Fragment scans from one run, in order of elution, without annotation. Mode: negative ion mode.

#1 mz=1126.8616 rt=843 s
1127.307 1
1126.997 2
1126.859 100
1126.707 1

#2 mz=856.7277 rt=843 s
856.726 43
800.664 11
799.657 27
798.649 39
676.663 7
505.377 4
478.348 9
477.345 56
340.331 18
339.328 100
311.297 7
281.249 7

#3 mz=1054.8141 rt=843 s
1054.811 100
731.553 6
730.550 25
729.547 46
703.522 6
702.519 24
701.515 46
437.268 5
420.261 3
419.258 14
417.242 3
283.265 5

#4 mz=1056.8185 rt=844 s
1056.816 100
732.556 3
731.552 13
730.550 25
729.547 10
704.525 3
703.521 12
702.518 24
701.515 10
420.261 5
419.257 8
284.268 2
283.265 5
152.996 3

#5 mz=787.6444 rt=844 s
787.643 100
465.319 4
464.316 8
368.362 6
367.359 9
341.334 5
340.331 38
339.328 96
312.299 11
311.296 36

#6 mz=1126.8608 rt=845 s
1127.233 1
1127.031 1
1126.859 100
1126.702 1

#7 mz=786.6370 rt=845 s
786.640 100
504.356 4
503.352 7
492.346 3
464.316 8
368.363 5
367.359 13
341.333 3
340.331 27
339.328 74
312.299 8
311.296 35
255.234 3
152.995 4

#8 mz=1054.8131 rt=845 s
1054.810 100
731.553 5
730.550 18
729.546 36
703.522 5
702.519 18
701.515 38
437.269 4
420.260 3
419.258 11
417.242 2
283.265 4

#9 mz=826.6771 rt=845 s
826.681 100
664.627 3
648.626 4
647.620 14
646.616 24
383.353 2
367.358 4
282.252 2
281.249 10
143.035 2
119.035 2
113.024 3
101.024 4
89.024 4

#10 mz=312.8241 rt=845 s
271.052 7
126.905 100

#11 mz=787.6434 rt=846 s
787.643 95
504.356 4
466.330 4
464.316 8
368.362 6
367.359 10
341.334 6
340.331 37
339.328 100
312.299 10
311.296 33

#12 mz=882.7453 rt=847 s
882.744 39
826.681 100
703.683 4
702.679 7
646.616 6
365.344 6

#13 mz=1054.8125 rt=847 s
1054.810 100
731.555 5
730.550 14
729.546 27
703.523 4
702.518 16
701.515 32
437.268 3
420.261 2
419.258 10
417.242 2
283.265 3
152.995 1

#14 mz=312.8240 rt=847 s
271.052 10
126.905 100

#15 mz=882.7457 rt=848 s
882.744 41
826.681 100
703.683 4
702.679 8
646.616 7
281.249 7

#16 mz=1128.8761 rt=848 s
1129.276 2
1129.204 2
1129.013 7
1128.867 100
1128.647 1
1128.267 1
1127.862 7

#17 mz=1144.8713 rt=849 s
1145.318 1
1145.008 3
1144.869 100
1143.856 4

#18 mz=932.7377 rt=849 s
932.736 7
861.707 4
860.705 21
859.702 66
858.699 100
395.391 7
367.359 10
283.265 5
255.233 7

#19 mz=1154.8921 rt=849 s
1155.344 1
1155.065 2
1154.890 100
1154.744 1
1153.830 1

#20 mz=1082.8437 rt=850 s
1082.841 100
1012.777 5
759.585 5
758.581 17
757.578 31
731.553 3
730.550 10
729.546 19
702.518 4
701.515 8
475.320 4
419.258 5
417.241 2
283.264 2

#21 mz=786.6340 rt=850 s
786.634 100
521.362 6
504.355 8
503.352 15
419.258 8
368.362 7
367.359 21
340.331 18
339.327 62
311.296 21
283.264 6
281.249 7
255.233 5
152.995 9

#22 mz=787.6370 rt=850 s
787.635 100
504.356 8
503.352 7
419.257 10
391.226 7
368.362 9
367.358 12
340.331 25
339.327 76
312.300 5
311.296 24
283.265 10
255.233 7
152.996 9

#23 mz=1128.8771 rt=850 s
1129.276 1
1129.013 6
1128.867 100
1127.863 5

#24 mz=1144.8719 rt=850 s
1145.325 1
1145.008 3
1144.870 100
1143.861 3

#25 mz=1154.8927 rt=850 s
1155.341 1
1155.224 1
1155.065 2
1154.890 100
1154.738 1

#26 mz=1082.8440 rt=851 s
1082.842 100
1012.779 3
759.585 4
758.581 16
757.577 31
731.554 3
730.550 9
729.547 18
702.518 6
701.515 11
475.320 4
419.258 5
417.242 2
283.264 2

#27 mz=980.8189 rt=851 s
980.815 100
910.731 19
744.592 15
743.589 52
742.586 94
726.584 12
725.579 44
724.575 80
563.524 9
562.522 20
299.259 9
269.249 4
255.233 12
113.024 6

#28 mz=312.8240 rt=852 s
271.052 5
126.905 100

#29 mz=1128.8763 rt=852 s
1129.339 1
1129.011 2
1128.874 100
1127.863 4

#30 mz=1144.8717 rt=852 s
1145.321 1
1145.044 2
1144.869 100
1143.877 4

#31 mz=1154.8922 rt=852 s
1155.341 1
1155.065 1
1154.890 100
1154.747 1
1153.874 1

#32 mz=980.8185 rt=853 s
980.815 100
910.730 16
744.595 14
743.590 50
742.742 4
742.587 96
726.585 13
725.579 46
724.575 79
580.534 4
563.526 8
562.522 21
299.258 7
255.233 13

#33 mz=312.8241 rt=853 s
271.052 6
126.905 100

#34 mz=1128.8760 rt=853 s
1129.314 1
1129.252 1
1129.047 1
1128.874 100
1127.863 4

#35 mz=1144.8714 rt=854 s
1145.240 1
1145.159 1
1145.124 1
1145.085 1
1145.045 1
1145.006 1
1144.869 100
1143.884 7

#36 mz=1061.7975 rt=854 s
1061.795 100
990.789 1
989.778 2
988.770 5
987.768 9
986.760 5
255.234 2

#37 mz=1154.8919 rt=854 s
1155.373 1
1155.334 1
1155.266 1
1155.177 1
1155.145 1
1155.103 2
1155.067 1
1154.889 100
1154.724 1
1153.868 1

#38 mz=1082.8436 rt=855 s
1082.842 100
1012.778 3
759.585 5
758.581 14
757.578 27
731.554 2
730.550 8
729.546 14
702.518 5
701.516 12
475.320 4
419.258 4
417.241 2
283.264 2

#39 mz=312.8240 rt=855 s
271.051 8
126.905 100

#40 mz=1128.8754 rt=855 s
1129.332 1
1129.288 1
1129.159 1
1129.095 2
1129.054 1
1128.874 100
1128.800 1
1127.862 5

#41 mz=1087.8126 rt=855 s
1087.811 100
1016.801 1
1015.798 1
1014.791 2
1013.781 3
1012.778 2

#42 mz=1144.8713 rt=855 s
1145.288 1
1145.093 2
1145.049 1
1144.869 100
1143.885 9

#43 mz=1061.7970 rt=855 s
1061.795 100
991.793 1
990.784 3
989.781 7
988.777 13
987.766 6
986.761 4
255.233 2

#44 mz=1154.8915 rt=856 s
1154.889 100
812.666 1

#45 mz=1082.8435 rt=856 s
1082.841 100
1012.776 3
759.585 3
758.581 14
757.577 26
731.555 2
730.550 6
729.547 14
702.520 4
701.514 11
475.321 3
419.259 4
417.242 2
339.327 2

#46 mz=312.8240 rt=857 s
271.052 11
126.905 100

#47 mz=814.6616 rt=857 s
814.669 100
744.558 4
532.387 4
531.383 7
464.315 3
395.391 7
368.362 13
367.359 44
340.331 4
339.327 15
311.297 3
283.264 4
281.249 4
152.996 5

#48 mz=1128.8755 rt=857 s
1129.327 1
1129.277 1
1129.200 1
1129.116 1
1129.075 2
1129.031 1
1128.873 100
1128.802 1
1127.863 7

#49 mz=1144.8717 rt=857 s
1144.870 100
798.649 1

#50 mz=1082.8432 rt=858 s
1082.842 100
1012.779 3
759.585 3
758.581 13
757.576 21
730.550 6
729.547 12
703.521 2
702.518 5
701.514 10
475.321 4
419.257 3
417.240 2
283.264 2

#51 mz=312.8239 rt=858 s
271.052 7
126.905 100

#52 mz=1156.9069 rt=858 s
1157.356 1
1157.241 1
1157.197 1
1157.162 1
1157.124 1
1157.081 1
1156.905 100
1155.893 4
1155.838 1

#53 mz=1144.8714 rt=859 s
1144.869 100
798.651 1

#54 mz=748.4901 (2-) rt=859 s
1193.741 12
748.488 22
439.226 19
417.242 25
415.226 29
327.234 14
305.248 19
304.237 22
303.233 100
282.253 13
281.249 80
279.233 56
255.233 20
152.995 21

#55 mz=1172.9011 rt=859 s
1172.900 100
827.685 1
826.681 1
798.650 1

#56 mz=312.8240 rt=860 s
271.052 10
126.905 100

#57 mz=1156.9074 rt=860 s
1157.356 1
1157.281 1
1157.199 1
1157.163 1
1157.125 1
1157.083 1
1156.906 100
1155.890 1
1155.837 1

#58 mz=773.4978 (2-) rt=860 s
1219.759 12
773.497 27
717.573 12
463.226 25
418.244 10
417.242 38
328.237 10
327.234 40
305.249 19
303.233 19
283.245 31
282.252 22
281.249 100
152.995 15

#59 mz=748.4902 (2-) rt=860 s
749.999 13
748.489 14
439.227 19
417.242 30
415.227 23
327.233 13
305.249 19
304.237 21
303.233 90
282.253 19
281.249 100
279.233 51
255.234 28
152.995 16

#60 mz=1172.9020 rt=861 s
1172.900 100
827.685 1
826.680 1

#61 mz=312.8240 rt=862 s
271.052 9
126.905 100

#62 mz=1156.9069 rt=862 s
1157.353 1
1157.282 1
1157.122 1
1156.905 100
1155.893 2

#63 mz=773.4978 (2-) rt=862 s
1220.764 9
773.495 19
717.572 12
463.227 21
418.246 10
417.241 37
328.237 9
327.233 38
305.250 13
303.234 14
283.243 30
282.252 21
281.249 100
152.995 16

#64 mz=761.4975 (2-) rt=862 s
761.497 22
463.227 12
439.226 14
418.246 9
417.242 34
327.233 20
305.248 13
304.237 11
303.233 56
283.244 18
282.252 19
281.249 100
255.234 8
152.995 14

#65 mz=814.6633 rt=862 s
814.670 100
744.555 7
531.382 11
464.314 6
419.259 6
396.392 7
395.389 11
368.363 19
367.358 63
339.328 17
311.296 6
283.265 7
281.249 7
152.995 12

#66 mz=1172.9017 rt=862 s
1172.900 100
827.683 1
826.682 2

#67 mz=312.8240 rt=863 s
271.052 6
126.905 100

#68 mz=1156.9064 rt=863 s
1157.358 1
1157.322 1
1157.291 1
1157.243 1
1157.125 5
1156.905 100
1155.896 6

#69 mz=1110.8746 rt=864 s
1110.873 100
1040.808 3
1038.791 3
787.615 4
786.613 13
785.609 25
758.581 3
757.577 7
730.549 2
729.545 4
702.519 4
701.515 10
503.352 3
419.257 2

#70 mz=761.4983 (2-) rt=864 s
763.003 8
761.496 22
463.226 11
439.227 14
418.246 9
417.241 36
327.233 20
305.248 11
304.237 10
303.233 47
283.245 16
282.252 21
281.249 100
152.995 14

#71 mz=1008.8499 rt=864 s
1008.846 100
938.761 9
799.654 9
798.650 14
780.638 12
771.621 25
770.617 41
753.611 22
752.608 35
743.591 19
742.586 26
725.579 13
724.576 27
590.553 9

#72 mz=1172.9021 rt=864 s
1172.900 100
827.684 1
826.681 2

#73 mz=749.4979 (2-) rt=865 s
749.498 21
439.226 13
417.242 32
415.227 8
327.233 8
305.247 9
304.237 12
303.233 52
283.245 9
282.252 21
281.249 100
279.233 21
255.234 9
152.995 13

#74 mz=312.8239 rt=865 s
271.052 7
126.905 100

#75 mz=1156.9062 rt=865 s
1157.366 1
1157.322 1
1157.274 1
1157.226 1
1157.133 2
1157.099 2
1156.904 100
1156.337 1
1155.891 10

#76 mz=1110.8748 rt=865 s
1110.873 100
1040.808 3
787.615 4
786.613 13
785.609 25
758.581 4
757.578 8
730.550 2
729.546 3
702.518 6
701.514 11
503.352 3
419.258 2
417.242 2

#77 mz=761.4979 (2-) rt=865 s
763.003 8
761.499 18
463.227 10
439.225 10
418.245 8
417.241 30
327.233 18
305.248 17
304.236 8
303.233 49
283.244 16
282.252 20
281.249 100
152.996 10

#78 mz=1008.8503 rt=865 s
1008.847 100
938.761 8
798.649 12
780.640 13
772.624 8
771.620 25
770.617 41
753.610 24
752.607 45
743.590 19
742.587 36
725.580 18
724.576 31
590.553 11

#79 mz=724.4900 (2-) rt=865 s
726.584 10
724.489 12
666.638 12
665.630 22
664.627 42
417.241 21
415.225 12
303.233 30
282.253 17
281.249 100
279.233 25
255.233 16
253.217 22
152.996 14

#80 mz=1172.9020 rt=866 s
1172.900 100
827.684 1
826.682 2

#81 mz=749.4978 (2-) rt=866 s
749.496 17
439.226 14
418.246 9
417.242 32
415.225 7
327.232 9
305.248 11
304.237 13
303.233 55
283.245 10
282.252 22
281.249 100
279.233 17
152.995 11

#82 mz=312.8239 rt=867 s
271.052 6
126.905 100

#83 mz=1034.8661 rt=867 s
1034.864 100
964.779 10
799.654 10
798.646 28
797.638 21
796.634 32
781.639 11
780.636 24
779.625 22
778.623 31
771.622 20
770.617 35
753.609 19
752.605 36

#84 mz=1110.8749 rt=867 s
1110.873 100
1040.808 4
787.615 4
786.612 14
785.610 24
758.581 4
757.577 7
730.548 2
729.548 4
702.518 5
701.516 11
503.352 3
419.258 2
417.242 2

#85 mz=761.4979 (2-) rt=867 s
763.005 12
761.497 14
463.227 10
441.241 9
439.228 9
417.243 36
327.233 20
305.249 19
304.237 8
303.233 36
283.245 17
282.252 20
281.249 100
152.996 11

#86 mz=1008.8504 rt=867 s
1008.848 100
798.651 12
780.637 9
772.626 9
771.620 23
770.618 39
754.616 9
753.610 21
752.607 39
743.588 20
742.585 34
725.578 18
724.575 31
590.553 9

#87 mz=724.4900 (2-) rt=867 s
726.584 10
666.640 12
665.629 22
664.627 36
417.242 19
415.226 16
303.233 26
282.252 20
281.249 100
280.237 9
279.233 42
255.233 14
253.217 18
152.995 12

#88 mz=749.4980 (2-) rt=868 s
1195.761 7
751.004 8
749.497 16
439.226 12
418.246 8
417.242 34
305.248 14
304.237 13
303.233 50
283.251 10
282.252 19
281.249 100
279.233 15
152.995 11

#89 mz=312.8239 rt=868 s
271.052 6
126.905 100

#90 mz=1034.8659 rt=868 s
1034.864 100
964.779 8
799.653 16
798.649 30
797.638 20
796.635 28
781.641 17
780.636 27
779.625 17
778.621 27
771.620 21
770.618 40
753.611 19
752.607 35

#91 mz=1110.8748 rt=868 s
1110.872 100
1040.808 5
787.615 4
786.613 13
785.609 23
758.580 4
757.578 7
730.551 2
729.545 3
702.518 6
701.514 11
503.352 4
419.257 2
417.244 1
